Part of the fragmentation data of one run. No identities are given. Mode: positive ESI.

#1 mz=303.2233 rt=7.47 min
71.015;314, 89.026;999, 99.007;37, 117.021;32, 145.089;209, 155.073;33, 179.003;34, 207.060;59, 249.046;44, 251.083;33, 293.071;46

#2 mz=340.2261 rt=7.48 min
105.036;319, 142.162;158, 154.126;93, 161.069;106, 163.031;109, 163.080;311, 207.058;277, 227.110;94, 233.074;177, 251.086;252, 277.103;306, 280.270;610, 281.273;133, 298.280;999, 299.285;167, 318.212;137, 321.130;117, 340.227;956

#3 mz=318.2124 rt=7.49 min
89.024;100, 105.035;112, 149.063;233, 150.067;264, 161.068;210, 163.031;209, 181.041;171, 183.082;176, 189.047;124, 205.095;145, 207.059;401, 225.069;93, 227.110;165, 233.075;310, 251.084;557, 277.102;318, 296.198;193, 318.214;999

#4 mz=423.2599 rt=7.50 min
134.987;107, 152.998;461, 162.983;351, 180.994;999, 181.997;43, 199.005;159, 237.058;43

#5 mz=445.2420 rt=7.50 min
179.072;33, 315.104;33, 389.179;48, 443.344;999, 445.243;108

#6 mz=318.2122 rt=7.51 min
105.036;171, 106.038;106, 149.063;392, 150.067;365, 161.069;204, 163.031;169, 181.042;120, 183.080;116, 189.048;119, 205.097;88, 207.058;329, 227.110;92, 233.074;234, 251.085;469, 252.089;111, 277.102;249, 296.199;136, 318.214;999

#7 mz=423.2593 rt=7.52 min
134.987;110, 152.998;495, 162.983;350, 180.993;999, 181.997;41, 199.004;165, 237.057;45

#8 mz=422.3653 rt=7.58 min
71.088;107, 85.103;173, 89.062;599, 90.065;51, 133.088;391, 134.094;49, 134.987;86, 151.101;45, 152.998;542, 162.983;392, 171.011;34, 177.116;81, 180.993;999, 181.999;50, 195.126;58, 199.005;198, 237.057;51, 239.154;145

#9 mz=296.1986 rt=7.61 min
119.004;67, 139.055;125, 145.021;101, 148.061;102, 161.069;317, 163.031;262, 181.041;236, 183.081;299, 189.046;92, 205.095;318, 207.058;506, 225.067;118, 233.073;309, 251.085;525, 252.087;67, 274.187;115, 277.102;378, 296.198;999

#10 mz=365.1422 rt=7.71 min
163.075;47, 243.101;77, 335.197;43, 362.736;60, 365.143;999

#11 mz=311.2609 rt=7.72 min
83.088;48, 95.052;40, 105.035;446, 109.101;50, 111.084;47, 135.118;49, 149.062;999, 149.135;44, 303.188;42, 311.261;513

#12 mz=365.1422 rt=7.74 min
89.062;41, 105.037;55, 163.075;41, 243.104;66, 251.079;47, 365.142;999

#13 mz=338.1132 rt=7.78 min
98.976;511, 105.037;207, 159.000;502, 159.119;159, 177.008;570, 338.113;999

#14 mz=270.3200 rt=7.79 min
71.087;59, 85.103;149, 86.106;28, 270.321;999

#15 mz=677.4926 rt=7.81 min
184.076;20, 337.110;101, 338.113;16, 365.142;183, 366.145;34, 631.395;13, 675.478;7, 677.492;999

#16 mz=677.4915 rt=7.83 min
184.076;16, 337.111;115, 338.112;18, 365.142;245, 366.145;49, 631.401;12, 675.460;8, 677.492;999

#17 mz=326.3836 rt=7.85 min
184.209;23, 186.225;226, 187.228;25, 326.384;999

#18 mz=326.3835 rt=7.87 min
184.209;21, 186.225;234, 187.228;31, 326.384;999

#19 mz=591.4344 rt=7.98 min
411.368;999, 412.372;336, 413.375;48, 429.380;42, 589.437;220

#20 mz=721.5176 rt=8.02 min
133.088;16, 177.112;9, 184.076;17, 333.280;6, 411.369;12, 412.367;5, 540.436;7, 718.526;8, 719.458;14, 721.517;999

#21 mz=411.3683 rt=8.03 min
81.071;64, 89.062;68, 95.087;75, 107.050;88, 109.103;79, 129.072;69, 133.105;94, 135.118;171, 147.119;73, 157.103;111, 159.119;117, 175.113;66, 211.152;74, 253.196;61, 322.351;83, 378.418;76, 393.365;116, 411.367;999

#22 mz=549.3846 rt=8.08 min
337.111;70, 545.409;31, 546.414;696, 547.374;65, 547.416;190, 549.384;999

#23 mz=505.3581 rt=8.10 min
501.383;25, 502.387;757, 503.388;255, 505.357;999

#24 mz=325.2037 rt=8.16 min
186.223;952, 323.195;332, 325.204;999

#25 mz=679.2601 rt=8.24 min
184.075;48, 337.109;501, 338.112;84, 365.141;999, 366.144;216

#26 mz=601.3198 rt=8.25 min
177.031;24, 179.070;133, 259.038;168, 315.102;406, 316.104;62, 427.191;22, 443.188;44, 445.202;22, 471.182;102, 472.187;24, 499.251;113, 500.253;29, 501.266;47, 527.245;171, 528.250;43, 545.256;171, 546.261;45, 601.320;999

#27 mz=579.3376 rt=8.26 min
152.997;72, 162.981;85, 180.992;477, 199.003;101, 216.993;84, 219.008;84, 235.003;343, 237.055;92, 244.988;194, 262.999;999, 264.001;102, 281.009;39, 291.068;39, 293.118;38, 319.062;146, 375.126;53, 393.136;46, 449.198;75

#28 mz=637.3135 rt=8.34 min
147.119;92, 239.050;45, 337.028;295, 338.032;35, 393.091;397, 394.096;58, 469.124;63, 525.186;321, 526.190;93, 581.250;999, 582.254;325, 583.256;51, 637.314;368

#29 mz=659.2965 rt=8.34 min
107.085;12, 233.083;18, 337.106;11, 496.431;10, 583.253;21, 639.335;19, 656.416;11, 656.453;13, 657.465;120, 659.296;999

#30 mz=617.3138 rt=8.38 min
179.069;97, 259.038;130, 269.139;259, 315.101;280, 317.176;68, 331.958;93, 389.173;139, 393.976;158, 413.979;121, 415.979;108, 455.992;189, 475.999;238, 477.995;337, 540.013;999, 558.023;318, 561.250;117, 615.438;113, 617.313;916

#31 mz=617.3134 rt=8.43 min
259.037;98, 269.139;181, 289.946;71, 315.102;276, 331.956;110, 333.112;70, 389.176;88, 393.975;173, 413.980;108, 415.979;110, 455.993;138, 475.999;198, 477.995;337, 540.011;999, 558.023;334, 561.249;98, 615.441;92, 617.314;912

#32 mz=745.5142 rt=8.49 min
133.089;19, 184.075;491, 185.079;32, 309.285;35, 310.287;17, 311.286;18, 365.139;37, 385.277;27, 605.553;28, 742.534;16, 743.502;33, 745.515;999

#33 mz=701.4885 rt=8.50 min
153.095;7, 163.078;7, 184.075;62, 249.187;6, 309.279;9, 310.284;26, 311.288;12, 337.106;7, 339.291;38, 365.141;25, 439.386;6, 542.449;7, 698.443;8, 698.504;9, 698.547;10, 699.485;16, 699.542;8, 701.489;999

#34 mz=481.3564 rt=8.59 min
81.071;16, 147.119;17, 149.062;15, 478.344;43, 479.348;39, 481.355;999

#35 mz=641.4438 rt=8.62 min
117.092;36, 149.062;16, 157.106;19, 175.135;17, 186.128;13, 305.163;42, 313.205;15, 325.201;100, 337.110;45, 365.343;12, 389.254;23, 447.299;21, 563.382;22, 621.418;21, 638.426;16, 638.517;14, 639.437;34, 641.444;999

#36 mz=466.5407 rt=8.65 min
102.094;18, 123.119;12, 184.172;11, 214.253;14, 242.288;18, 270.319;17, 311.298;93, 328.325;20, 329.326;9, 368.356;208, 369.358;45, 412.381;10, 466.540;999

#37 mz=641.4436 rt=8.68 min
117.094;21, 157.103;24, 175.136;23, 305.162;71, 325.201;105, 326.206;26, 337.110;113, 365.344;28, 389.254;34, 447.295;24, 505.338;25, 563.384;29, 621.418;25, 638.437;37, 638.505;57, 639.405;43, 639.450;54, 641.445;999

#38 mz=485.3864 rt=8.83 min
466.392;20, 467.403;10, 482.558;16, 483.357;22, 485.387;999

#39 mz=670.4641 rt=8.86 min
117.092;33, 157.106;19, 175.137;17, 233.178;20, 313.201;15, 331.211;15, 365.138;21, 389.255;27, 407.208;35, 408.209;15, 447.302;17, 505.344;24, 563.379;19, 621.425;17, 667.518;51, 668.416;15, 668.525;20, 670.465;999

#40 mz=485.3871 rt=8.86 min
350.306;31, 466.396;159, 467.381;24, 482.562;37, 483.353;69, 485.387;999

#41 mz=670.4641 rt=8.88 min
99.081;16, 117.094;19, 175.134;34, 233.180;25, 313.199;18, 325.204;27, 365.145;17, 389.260;28, 407.210;92, 447.299;21, 505.338;23, 563.383;16, 617.316;22, 667.424;17, 667.461;33, 667.519;52, 668.524;26, 670.463;999

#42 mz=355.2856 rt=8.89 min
338.346;55, 355.288;999

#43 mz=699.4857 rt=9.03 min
117.091;27, 175.137;19, 184.075;349, 186.127;19, 233.179;15, 313.202;16, 339.292;16, 349.186;18, 371.245;17, 389.255;33, 447.296;47, 505.340;32, 563.378;37, 621.424;32, 679.462;18, 696.485;15, 697.484;33, 699.486;999

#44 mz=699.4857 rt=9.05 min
117.092;35, 157.105;12, 175.136;30, 184.075;270, 233.176;15, 313.200;17, 331.212;15, 339.296;14, 389.254;34, 447.298;36, 505.337;37, 563.381;31, 621.429;27, 679.461;14, 696.469;24, 697.471;22, 697.537;18, 699.486;999

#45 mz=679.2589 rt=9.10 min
337.108;528, 338.111;115, 365.139;999, 366.143;244, 367.144;34, 677.455;69

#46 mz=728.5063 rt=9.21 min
117.091;45, 175.134;27, 184.075;111, 233.176;36, 361.279;46, 362.282;44, 389.254;44, 447.298;48, 505.339;36, 563.381;29, 621.423;29, 679.467;33, 724.975;53, 725.502;140, 725.840;154, 726.174;96, 726.499;48, 728.506;999

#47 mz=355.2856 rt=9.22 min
176.971;102, 353.273;47, 355.286;999

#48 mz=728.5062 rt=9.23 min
117.092;40, 157.105;22, 175.135;33, 184.075;98, 186.125;29, 361.278;47, 362.281;39, 389.254;47, 447.299;64, 505.340;35, 563.381;34, 679.467;22, 724.977;31, 725.503;100, 725.839;108, 726.176;69, 726.509;52, 728.506;999

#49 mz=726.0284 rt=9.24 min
117.093;278, 157.104;200, 175.135;289, 184.075;292, 186.127;185, 361.277;999, 362.279;269, 364.263;202, 389.254;207, 447.297;308, 505.337;211, 563.381;222, 583.514;142, 621.428;167, 679.462;184, 723.397;481, 724.408;245, 724.471;258

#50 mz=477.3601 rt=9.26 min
475.354;12, 477.360;999

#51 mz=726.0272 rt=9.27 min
117.093;343, 157.105;160, 175.136;253, 184.075;207, 233.178;173, 279.271;155, 337.109;667, 361.277;999, 362.281;187, 364.267;177, 389.255;260, 447.296;416, 505.340;275, 563.381;260, 679.466;181, 723.397;268, 724.398;159, 724.478;197

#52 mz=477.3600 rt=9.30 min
81.072;35, 249.069;96, 250.072;55, 251.070;24, 262.256;31, 305.132;150, 306.136;184, 307.137;50, 337.105;26, 361.197;134, 362.200;467, 363.202;108, 417.258;29, 418.261;78, 419.265;30, 475.337;28, 475.419;30, 477.360;999

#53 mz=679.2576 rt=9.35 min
184.075;138, 337.107;445, 338.110;83, 365.139;999, 366.143;208, 677.470;32

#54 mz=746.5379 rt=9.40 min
117.093;235, 157.123;64, 175.134;228, 184.075;999, 185.078;62, 186.126;77, 233.178;65, 361.278;123, 389.256;156, 447.299;150, 505.337;143, 563.381;117, 584.494;62, 602.526;134, 605.562;63, 621.427;130, 679.463;92, 744.592;88

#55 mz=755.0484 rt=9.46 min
99.082;205, 117.093;479, 157.106;254, 175.134;434, 184.074;999, 186.126;234, 233.176;267, 313.200;147, 331.215;199, 389.254;456, 447.297;427, 448.301;131, 505.340;462, 506.342;135, 563.381;486, 621.420;312, 679.464;238, 737.505;181

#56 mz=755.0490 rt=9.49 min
99.082;117, 117.092;354, 157.104;271, 157.121;147, 175.134;261, 184.075;999, 186.127;177, 233.177;140, 313.202;125, 371.241;162, 389.254;319, 447.295;383, 448.297;125, 505.336;272, 563.382;326, 621.421;265, 679.463;222, 737.505;222

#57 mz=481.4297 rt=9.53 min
81.073;423, 95.087;598, 109.102;999, 111.118;419, 119.090;580, 121.099;368, 133.103;382, 135.114;401, 137.098;447, 147.119;474, 149.133;359, 151.115;405, 256.298;373, 339.292;423, 478.357;373, 479.361;658, 481.423;723

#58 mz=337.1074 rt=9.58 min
335.186;135, 337.108;999

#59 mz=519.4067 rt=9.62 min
149.059;27, 184.078;24, 233.118;55, 261.147;64, 262.147;34, 263.163;50, 270.313;29, 319.226;406, 320.229;71, 516.378;26, 517.392;90, 519.406;999

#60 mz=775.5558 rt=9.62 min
108.087;286, 115.076;363, 117.092;999, 157.107;291, 157.122;313, 175.135;854, 184.075;889, 233.176;500, 331.211;339, 371.244;264, 389.253;760, 447.297;924, 448.299;307, 505.336;860, 563.381;770, 621.424;696, 679.466;438, 737.506;374

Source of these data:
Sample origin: Homo sapiens
MS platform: maXis
Preparation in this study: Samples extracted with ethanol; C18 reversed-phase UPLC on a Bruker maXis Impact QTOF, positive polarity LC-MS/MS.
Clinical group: healthy late preterm infant
Method: C18 RP-UPLC maXis Impact positive mode
Material: oral cavity swab
MassIVE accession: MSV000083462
